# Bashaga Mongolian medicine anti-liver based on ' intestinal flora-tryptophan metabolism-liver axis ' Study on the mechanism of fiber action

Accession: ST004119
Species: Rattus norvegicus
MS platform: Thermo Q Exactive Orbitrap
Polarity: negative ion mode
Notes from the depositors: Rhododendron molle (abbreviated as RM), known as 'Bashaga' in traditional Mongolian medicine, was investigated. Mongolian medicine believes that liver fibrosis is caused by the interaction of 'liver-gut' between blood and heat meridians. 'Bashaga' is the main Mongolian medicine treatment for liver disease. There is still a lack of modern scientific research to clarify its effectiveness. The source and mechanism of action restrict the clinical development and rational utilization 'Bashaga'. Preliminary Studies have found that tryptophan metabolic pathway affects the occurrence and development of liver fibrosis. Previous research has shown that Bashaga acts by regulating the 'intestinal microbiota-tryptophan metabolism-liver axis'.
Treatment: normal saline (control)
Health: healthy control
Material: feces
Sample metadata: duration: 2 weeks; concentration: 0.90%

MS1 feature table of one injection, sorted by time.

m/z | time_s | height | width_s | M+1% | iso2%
146.9587 | 665 | 1.3e5 | 8 | - | -
353.9540 | 665 | 1.3e5 | 8 | - | -
316.9478 | 665 | 1.2e5 | 13 | - | -
193.0863 | 665 | 1.2e5 | 21 | - | -
197.9625 | 665 | 1.1e5 | 62 | - | -
346.9970 | 665 | 1.1e5 | 10 | - | -
147.9619 | 665 | 8.9e4 | 11 | - | -
377.1064 | 665 | 8.4e4 | 11 | - | -
418.9156 | 665 | 8.1e4 | 32 | - | -
145.0498 | 665 | 8.0e4 | 11 | - | -
209.0450 | 665 | 7.4e4 | 8 | - | -
323.9090 | 665 | 7.0e4 | 13 | - | -
174.0011 | 665 | 7.0e4 | 8 | - | -
117.0180 | 665 | 6.9e4 | 10 | - | -
384.9355 | 665 | 6.5e4 | 6 | - | -
149.0094 | 665 | 6.3e4 | 13 | - | -
134.8510 | 665 | 3.9e4 | 11 | - | -
208.9766 | 665 | 3.9e4 | 15 | - | -
251.0923 | 665 | 3.7e4 | 17 | - | -
207.1022 | 665 | 3.0e4 | 13 | - | -
138.8948 | 665 | 3.0e4 | 15 | - | -
196.0249 | 665 | 2.9e4 | 15 | - | -
344.8423 | 665 | 2.8e4 | 34 | - | -
235.9515 | 665 | 2.3e4 | 15 | - | -
299.2591 | 667 | 3.8e5 | 11 | 16 | -
121.9428 | 667 | 1.3e5 | 58 | - | -
129.0181 | 667 | 3.1e4 | 17 | - | -
222.0015 | 667 | 3.0e4 | 11 | - | -
129.0060 | 667 | 2.9e4 | 19 | - | -
408.8868 | 667 | 2.2e4 | 25 | - | -
119.0237 | 667 | 2.0e4 | 21 | - | -
513.3197 | 669 | 1.6e5 | 8 | - | -
244.8485 | 669 | 7.2e4 | 28 | - | -
357.8896 | 669 | 6.3e4 | 15 | - | -
552.8980 | 669 | 4.4e4 | 21 | - | -
192.9340 | 669 | 2.6e4 | 13 | - | -
563.7976 | 669 | 2.3e4 | 23 | - | -
201.8583 | 671 | 5.1e5 | 34 | - | -
222.8404 | 671 | 5.0e5 | 17 | - | -
286.8838 | 671 | 2.0e5 | 15 | - | -
